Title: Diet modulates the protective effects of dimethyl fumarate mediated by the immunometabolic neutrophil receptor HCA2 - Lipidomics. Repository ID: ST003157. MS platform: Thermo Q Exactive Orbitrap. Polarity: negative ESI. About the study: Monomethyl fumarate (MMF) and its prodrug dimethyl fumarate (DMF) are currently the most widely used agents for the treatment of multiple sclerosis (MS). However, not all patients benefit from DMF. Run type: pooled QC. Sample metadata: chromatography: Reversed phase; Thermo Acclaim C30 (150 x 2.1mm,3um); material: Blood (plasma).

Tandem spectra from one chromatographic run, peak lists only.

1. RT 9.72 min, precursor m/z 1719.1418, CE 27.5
152.9963	14
241.0123	32
283.2647	39
303.2324	44
419.2566	15
581.3142	20
885.5536	100
886.5611	65
918.8359	12
1050.6129	13

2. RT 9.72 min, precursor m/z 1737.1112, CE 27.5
241.0125	10
283.2636	20
303.2328	15
419.2567	9
560.2255	9
626.1572	9
885.5519	100
961.4790	8
1122.5651	10
1321.2896	11

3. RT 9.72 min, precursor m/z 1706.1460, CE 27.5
135.5352	10
155.8705	8
168.3260	11
204.9888	10
220.2298	12
295.7955	13
303.2338	25
493.7245	14
885.5477	100

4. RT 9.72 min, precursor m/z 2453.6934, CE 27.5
233.5674	14
241.0136	23
283.2643	34
303.2331	30
382.6286	17
630.3724	17
817.7729	18
885.5463	100
886.5446	34
1470.4335	20

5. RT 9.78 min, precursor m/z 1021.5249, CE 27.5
91.9742	70
152.9963	22
201.9449	17
241.0125	31
283.2645	58
303.2338	39
362.7325	15
419.2594	24
581.3117	15
885.5559	100

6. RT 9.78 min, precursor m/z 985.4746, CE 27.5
91.9716	57
91.9779	100
100.8760	25
495.8144	31
734.4413	29

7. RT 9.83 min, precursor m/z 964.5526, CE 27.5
91.9749	49
112.9872	100
513.6861	11
534.4904	12
550.9943	12

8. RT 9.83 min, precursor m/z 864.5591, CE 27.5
78.9596	26
91.9754	98
163.8675	27
241.0121	28
261.8801	30
280.2365	61
283.2650	43
284.2693	32
772.6207	31
864.5549	100

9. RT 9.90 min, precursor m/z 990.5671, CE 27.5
69.2342	15
71.5095	14
87.1611	15
91.6205	14
91.9730	50
98.4333	14
112.9869	100
120.4725	15
227.5413	16
385.9692	17

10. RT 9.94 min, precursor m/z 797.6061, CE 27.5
168.0441	3
241.2179	33
288.2926	100
466.2950	5
737.5819	5

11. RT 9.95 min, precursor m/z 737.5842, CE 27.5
91.9762	24
136.0163	5
144.8132	6
165.2140	6
227.2025	9
237.1322	6
241.2175	39
288.2923	100
381.8319	6
604.6689	7

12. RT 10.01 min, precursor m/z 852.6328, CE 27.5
78.9593	16
168.0443	58
255.2333	64
281.2485	12
283.2641	9
285.2589	28
303.2333	25
329.2487	100
480.3083	11
792.6123	90

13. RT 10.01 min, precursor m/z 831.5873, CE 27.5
91.9747	100
102.8693	17
120.9147	18
133.9414	19
305.2486	55
306.2518	35
307.2542	36
329.1934	20

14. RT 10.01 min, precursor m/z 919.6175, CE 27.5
91.9725	43
91.9787	29
107.9133	14
108.8563	15
112.9871	100
166.1611	14
229.0951	15
251.0871	18

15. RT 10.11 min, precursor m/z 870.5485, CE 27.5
81.8702	20
91.9745	96
102.9577	24
112.9872	100
216.9337	25
423.4900	23

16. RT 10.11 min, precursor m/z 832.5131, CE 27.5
91.9749	92
152.9088	19
205.9729	22
223.9603	22
255.2333	52
285.2596	30
329.2499	100
723.3577	24
772.8094	26

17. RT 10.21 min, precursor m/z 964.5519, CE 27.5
68.8867	4
91.9744	19
112.9871	100
115.1428	4
303.0144	5
471.4803	5
560.8860	5
743.3051	5
779.6835	5
920.2635	5

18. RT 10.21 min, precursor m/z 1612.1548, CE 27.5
255.2339	29
277.2189	17
279.2345	18
303.2360	11
305.2486	100
467.5766	9
475.8810	8
534.7031	10
768.5526	42
1311.4623	10

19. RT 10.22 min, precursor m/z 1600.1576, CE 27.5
255.2334	21
269.2500	25
277.2179	24
279.2334	100
303.2326	27
305.2491	68
582.2443	15
756.5616	26
768.5633	31
1279.6552	17

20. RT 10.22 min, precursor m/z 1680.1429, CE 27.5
150.2746	69
198.8716	74
250.3300	71
289.1915	88
356.2285	87
357.4174	79
405.1000	89
478.4912	90
833.8252	100

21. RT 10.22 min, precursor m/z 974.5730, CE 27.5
91.9738	81
102.9505	15
112.9871	100
203.9331	16
414.3990	18
463.4879	17
542.6672	19

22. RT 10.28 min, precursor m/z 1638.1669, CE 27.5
255.2341	36
281.2497	12
303.2348	10
305.2490	100
331.2653	32
402.2756	10
418.1546	10
422.5835	10
768.5596	18
794.5693	14

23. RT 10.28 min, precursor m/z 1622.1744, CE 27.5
154.3688	23
214.6830	27
229.8330	27
303.2324	100
305.2480	82
358.8004	31
730.4791	35
973.4036	41
1036.6394	35
1047.8120	37

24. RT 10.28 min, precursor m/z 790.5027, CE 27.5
91.9732	25
255.2331	12
256.2373	10
259.2434	8
281.2487	26
285.2595	11
303.2330	100
303.2668	9
329.2491	31
436.2831	11

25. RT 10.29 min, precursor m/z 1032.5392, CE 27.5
91.9722	50
91.9787	40
112.9871	100
222.1161	12
239.1019	12
575.8933	13
635.5754	15
644.8591	12
742.4626	12
856.7560	13

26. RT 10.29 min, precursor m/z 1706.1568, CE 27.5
138.4213	45
276.7189	66
410.9491	76
540.9124	73
1398.2036	100

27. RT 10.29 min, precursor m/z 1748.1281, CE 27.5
155.4510	45
156.6238	43
181.7726	49
428.0226	64
621.6935	69
1176.7671	73
1738.2699	100

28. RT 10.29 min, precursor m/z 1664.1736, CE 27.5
255.2335	38
281.2506	19
283.2666	35
305.2484	100
306.2527	19
327.2324	27
331.2626	22
610.5703	18
1009.3568	23
1216.3330	20

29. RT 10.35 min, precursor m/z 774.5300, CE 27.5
91.9729	13
255.2337	37
279.2329	5
280.2366	5
281.2490	100
299.2106	4
589.0312	5

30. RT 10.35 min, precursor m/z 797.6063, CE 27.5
91.9729	23
178.9096	7
241.2173	40
241.2577	7
264.8824	8
288.2926	100
299.9582	7

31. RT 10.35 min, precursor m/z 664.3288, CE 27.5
91.9748	100
102.9504	35
146.9405	86
190.9302	81
224.1975	37
267.2877	36
306.1932	31
518.7939	33
539.4734	36
594.8392	34

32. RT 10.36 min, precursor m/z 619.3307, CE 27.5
91.9738	100
92.0516	21
185.9109	22
220.1702	22
268.3094	20

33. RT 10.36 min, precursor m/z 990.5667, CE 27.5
89.0252	20
99.0076	14
112.9869	100
157.0137	16
263.8312	16
278.0793	17
293.8661	17
341.0068	17

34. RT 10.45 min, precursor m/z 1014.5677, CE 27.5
91.9766	23
94.8481	6
105.6181	7
112.9871	100
299.3098	7

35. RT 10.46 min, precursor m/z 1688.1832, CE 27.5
156.6229	32
190.6512	33
232.8920	37
272.2902	46
283.2664	48
305.2488	97
327.2321	100
736.9436	48

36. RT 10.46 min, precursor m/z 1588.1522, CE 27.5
214.1714	19
255.2330	86
281.2484	68
283.2635	23
305.2489	100
394.4931	20
612.0490	24
744.5559	24
1319.7838	25
1575.3411	28

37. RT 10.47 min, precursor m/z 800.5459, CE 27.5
91.9719	11
91.9775	17
116.9279	5
149.9150	6
159.8354	6
279.2332	8
281.2488	100

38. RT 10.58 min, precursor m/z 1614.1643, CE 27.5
255.2331	38
281.2487	100
283.2677	18
303.2339	63
305.2487	30
403.2180	17
585.8881	17
794.5634	21
907.4492	18
1517.6208	22

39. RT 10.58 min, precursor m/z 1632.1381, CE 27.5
112.9872	100
167.3517	5
183.7675	5
255.2331	21
256.5489	6
281.2484	48
710.8143	11
744.5600	25
1270.0692	8
1467.1448	8

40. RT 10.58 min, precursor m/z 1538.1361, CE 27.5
168.0446	4
227.2003	6
255.2334	100
281.2488	73
480.3103	9
716.9648	4
718.5407	22
744.5580	21
789.0707	4
1240.5564	5

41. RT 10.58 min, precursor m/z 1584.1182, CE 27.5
233.2692	12
259.2428	11
283.2641	41
303.2334	100
341.3835	13
348.4935	11
385.8134	11
394.4444	12
810.4161	18
824.5462	48

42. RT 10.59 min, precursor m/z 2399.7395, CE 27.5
255.2328	23
281.2488	100
283.2661	19
327.2332	12
480.3121	13
744.5616	29
745.5555	29
818.5679	21
1044.6046	13
2102.2991	16

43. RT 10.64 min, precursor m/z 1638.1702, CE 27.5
255.2337	39
281.2492	100
282.2530	27
283.2649	39
327.2337	49
531.0914	23
702.5051	25
720.2482	30
804.2368	22
818.5597	25

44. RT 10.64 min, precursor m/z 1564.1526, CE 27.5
255.2332	32
281.2487	100
480.3096	7
744.5560	38

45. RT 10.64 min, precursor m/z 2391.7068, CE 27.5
187.8283	9
242.3403	9
255.2321	21
281.2486	100
282.2536	16
365.6847	11
500.5586	12
744.5573	47
754.8096	13
772.2592	13

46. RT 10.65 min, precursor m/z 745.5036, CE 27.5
168.0439	5
224.0698	4
255.2332	38
256.2368	23
281.2487	100
282.2520	75

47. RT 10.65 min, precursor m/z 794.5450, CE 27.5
91.9724	7
91.9783	5
236.8516	3
255.2332	35
281.2486	100
283.2653	8
303.2344	11
305.2501	6
486.0955	3
744.5543	5

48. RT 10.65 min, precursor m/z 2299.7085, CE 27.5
255.2328	51
281.2486	100
282.2503	21
751.2979	24

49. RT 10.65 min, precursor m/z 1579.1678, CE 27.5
165.9909	9
202.1431	13
206.2951	10
255.2340	32
274.0208	12
281.2487	100
548.1044	16
744.5702	14
745.5596	23
1479.8359	15

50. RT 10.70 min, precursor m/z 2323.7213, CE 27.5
255.2332	32
281.2487	100
282.2516	8
480.3125	5
744.5563	48
745.5604	10

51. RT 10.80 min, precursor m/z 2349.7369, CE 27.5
274.5985	36
281.2484	100
456.8414	39
738.4215	51
981.6769	51
1282.5762	54
1459.9791	56
1498.6390	49

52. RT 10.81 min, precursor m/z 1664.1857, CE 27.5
259.2433	7
283.2645	42
284.2679	9
303.2332	100
304.2366	25
508.3416	11
509.3452	5
794.5702	24
795.5753	20

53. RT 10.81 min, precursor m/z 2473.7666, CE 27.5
224.0704	4
259.2428	7
283.2641	42
303.2331	100
303.2672	5
304.2376	7
508.3407	9
794.5707	47
795.5759	11

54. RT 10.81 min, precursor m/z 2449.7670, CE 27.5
279.2326	11
281.2491	64
283.2646	46
303.2327	100
304.2368	9
508.3402	8
770.5695	28
794.5732	45
795.5774	16
933.9960	7

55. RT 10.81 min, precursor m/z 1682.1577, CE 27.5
149.3523	60
280.2315	60
281.2496	78
290.6534	57
303.2338	100
533.7055	87
1336.4093	83

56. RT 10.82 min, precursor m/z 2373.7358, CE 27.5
255.2340	26
281.2491	100
283.2650	36
303.2339	37
744.5572	55
745.5621	30
794.5792	20
1096.5840	19
1122.3698	17
1206.4979	18

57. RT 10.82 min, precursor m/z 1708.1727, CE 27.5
145.4692	61
151.6293	58
161.8010	84
169.1619	60
182.1090	67
185.8166	61
214.6607	84
220.3123	75
303.2358	100
533.9332	94

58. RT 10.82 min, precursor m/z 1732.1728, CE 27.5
283.2635	28
303.2317	100
508.3380	29
514.2038	21
794.5654	45
820.7525	24
871.6960	23
886.2138	26
1227.8458	26
1238.4995	30

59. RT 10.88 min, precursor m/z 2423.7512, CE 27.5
253.2184	9
255.2337	24
259.2430	9
281.2496	43
283.2638	49
303.2329	100
508.3416	15
744.5574	26
745.5601	8
794.5731	41

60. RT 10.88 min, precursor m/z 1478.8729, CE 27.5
158.0468	18
242.9178	12
244.0461	13
306.0839	100
313.9835	13
1048.5825	14
1094.5413	13
1171.7798	23
1478.8755	96

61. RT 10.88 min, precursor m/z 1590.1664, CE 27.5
115.8576	10
139.4027	8
195.0187	9
213.2847	12
255.2342	23
265.9912	11
281.2485	100
744.5543	28
770.5663	31
1016.9884	16

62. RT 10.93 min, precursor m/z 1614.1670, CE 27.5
253.2180	15
255.2330	27
281.2489	83
283.2643	50
303.1989	7
303.2332	100
490.3239	5
508.3425	13
744.5567	35
794.5734	38

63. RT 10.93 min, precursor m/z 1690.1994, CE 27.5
163.9198	11
168.1661	13
169.3429	10
283.2663	28
303.2328	100
329.2510	14
451.7628	15
493.9561	16
1043.6138	18
1234.8612	26

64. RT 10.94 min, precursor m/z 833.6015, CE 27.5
91.9762	73
281.2485	83
282.2529	86
283.2464	58
284.2482	24
307.2639	38
308.2667	28
309.2710	45
327.2324	100
328.2353	77

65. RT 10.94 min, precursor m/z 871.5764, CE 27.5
61.9883	100
91.9721	39
91.9786	40
127.0318	6
303.2343	15
304.2349	9
405.2774	11
508.7379	11

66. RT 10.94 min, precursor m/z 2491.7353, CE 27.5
193.0654	54
303.2337	100
352.2473	77
450.7689	67
506.2350	80
593.3045	81
817.1375	86
874.1899	94

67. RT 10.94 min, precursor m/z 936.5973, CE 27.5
87.9449	15
91.9749	87
127.0029	100
241.9116	17
336.7593	18

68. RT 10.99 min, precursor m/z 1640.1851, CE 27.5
255.2335	15
281.2487	71
283.2645	41
303.2325	100
307.2641	47
409.5678	7
506.3227	9
770.3536	9
770.5705	45
794.5715	41

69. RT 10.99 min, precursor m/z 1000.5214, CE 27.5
91.9748	37
102.9501	38
126.9391	8
146.9400	100
190.9296	25

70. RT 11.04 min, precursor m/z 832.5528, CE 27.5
279.2329	95
280.2365	100
281.2461	56
282.2523	43
283.2417	19
283.2641	30
284.2675	34
307.2652	27
308.2667	26
327.2329	47

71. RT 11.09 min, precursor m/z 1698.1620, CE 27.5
283.2635	34
342.9711	33
357.8912	30
442.4185	30
568.8970	34
790.9766	38
887.5610	100
888.5728	58
1057.9825	45
1631.9646	41

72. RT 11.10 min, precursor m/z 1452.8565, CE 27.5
223.9697	41
306.0840	100
487.2163	36
551.6583	37
625.0623	41
1070.6332	44

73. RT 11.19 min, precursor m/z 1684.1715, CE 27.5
247.0719	10
279.2332	100
283.2652	33
311.2989	11
380.4749	13
589.9916	14
770.5746	63
837.0120	19
1032.6356	15
1253.2235	18

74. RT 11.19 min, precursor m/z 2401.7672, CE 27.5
279.2332	100
280.2365	8
283.2644	36
508.3401	7
770.5711	48
771.5750	11

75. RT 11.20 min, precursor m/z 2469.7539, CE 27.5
279.2326	100
283.2648	46
706.0901	16
770.5692	76
831.8795	17
891.4795	17
1159.5221	21
1179.7322	18
1273.3870	16
1348.7252	19

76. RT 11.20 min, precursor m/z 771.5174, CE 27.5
91.9732	5
168.0441	5
224.0698	4
279.2329	100
280.2363	68
283.2642	33
284.2675	23

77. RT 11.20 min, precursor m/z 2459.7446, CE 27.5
241.0116	14
266.4243	12
283.2649	29
305.2487	22
419.2556	18
598.1151	13
887.5674	100
888.5767	17
1703.3130	17
2446.0815	20

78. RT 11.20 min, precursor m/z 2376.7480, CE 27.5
248.2127	23
279.2339	100
283.2644	41
541.7279	25
543.1450	22
556.2529	24
642.8765	21
770.5786	37
1525.1555	25
1730.8634	28

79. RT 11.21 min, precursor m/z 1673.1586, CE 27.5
241.0126	33
283.2652	30
297.0370	13
305.2474	44
306.2538	12
538.6072	10
581.3116	14
887.5666	100
888.5720	77
1273.3350	10

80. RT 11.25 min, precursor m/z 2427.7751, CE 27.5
250.9884	8
279.2327	100
280.2367	21
283.2642	40
284.2683	10
303.2325	33
304.2374	10
770.5706	43
771.5780	24
794.5748	15

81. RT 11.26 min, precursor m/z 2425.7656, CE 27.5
205.7970	23
279.2332	100
283.2640	38
303.2342	41
342.9391	26
497.4445	32
543.2049	27
576.5339	28
710.0378	30
794.5833	46

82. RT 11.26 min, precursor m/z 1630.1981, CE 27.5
152.2414	6
199.5016	6
209.8764	6
279.2330	100
283.2653	28
417.7060	8
655.3163	9
681.1813	9
770.5714	40
860.6205	9

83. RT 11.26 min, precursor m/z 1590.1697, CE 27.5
255.2335	30
279.2327	100
281.2491	59
283.2643	27
744.5563	30
770.5705	27
781.4621	16
816.4865	19
856.7872	17
1426.4918	21

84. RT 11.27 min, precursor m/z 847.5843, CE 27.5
61.9883	100
91.9777	10
109.9127	6
169.8389	6
279.2350	14
280.2380	13
285.2171	5
414.2711	6

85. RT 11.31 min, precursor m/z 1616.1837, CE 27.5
279.2331	100
283.2643	34
508.3401	7
770.5706	38

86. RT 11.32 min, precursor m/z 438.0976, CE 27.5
52.0241	41
91.9746	100
108.0742	43
116.1107	46
289.0794	50
367.6960	46

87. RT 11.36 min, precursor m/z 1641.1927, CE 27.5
205.2512	10
211.7997	11
279.2328	100
280.2338	16
283.2641	39
303.2321	33
346.3781	14
547.3918	14
805.0872	14
1229.3130	16

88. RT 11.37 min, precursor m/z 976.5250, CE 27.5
91.9732	87
146.9400	100
150.9738	35
507.3931	36
598.9572	38
901.2769	46

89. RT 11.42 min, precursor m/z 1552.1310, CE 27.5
196.0395	3
248.7523	3
259.2434	8
283.2642	39
303.2327	100
303.2664	5
480.3120	9
548.3148	4
766.5429	13

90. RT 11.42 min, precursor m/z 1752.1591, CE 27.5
120.3443	42
137.5726	47
279.2323	100
298.9467	63
416.7260	89
422.7314	90
423.6150	70
454.7911	73
646.8714	88

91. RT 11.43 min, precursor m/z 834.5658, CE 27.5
91.9716	6
91.9779	13
259.2431	7
279.2334	6
280.2370	13
281.2410	12
283.2662	45
303.2332	100
327.2332	29
480.3074	7

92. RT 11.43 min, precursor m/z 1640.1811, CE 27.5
279.2343	83
283.2653	80
285.8930	27
303.2341	100
356.1391	25
421.8904	24
632.4196	34
770.5728	41
793.6205	46
1090.6935	41

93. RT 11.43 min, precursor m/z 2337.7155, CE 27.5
219.3907	11
244.1659	11
283.2637	43
303.2329	100
356.6091	13
395.3812	12
480.3034	14
557.0943	16
707.8162	14
766.5444	24

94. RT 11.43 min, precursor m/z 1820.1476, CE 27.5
146.8391	52
180.9740	56
528.2325	80
655.5878	75
1001.3331	93
1193.1406	100

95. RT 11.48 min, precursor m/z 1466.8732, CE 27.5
306.0817	100
315.1836	17
417.0118	21
675.1529	20
899.8434	21
1466.8594	69

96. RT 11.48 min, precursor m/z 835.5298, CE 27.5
91.9764	100
131.8667	13
140.0134	14
259.2431	16
283.2650	38
284.2690	23
303.2332	85
304.2370	72
327.2339	18
328.2363	24

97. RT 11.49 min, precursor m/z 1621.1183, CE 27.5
214.8845	14
222.4520	15
264.5767	17
283.2644	42
303.2323	100
336.3601	19
543.5735	21
766.5338	31
1035.0505	23
1429.6489	30

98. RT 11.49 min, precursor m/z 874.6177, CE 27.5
89.0251	100
91.9737	20
135.0032	10
182.0477	10
200.1233	11
237.2063	11
386.3469	12
504.1378	11
534.8368	12
576.0721	13

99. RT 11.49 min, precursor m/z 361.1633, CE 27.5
64.9135	9
71.0138	10
73.9909	8
83.9567	8
91.9724	25
91.9783	18
221.1552	71
225.8034	9
236.1058	100
293.1754	27

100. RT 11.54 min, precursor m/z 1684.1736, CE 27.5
211.3751	62
279.2330	100
293.0970	67
356.1450	57
499.3584	71
596.2285	73
791.1048	72
891.9631	87
1037.8431	80
1561.3652	93
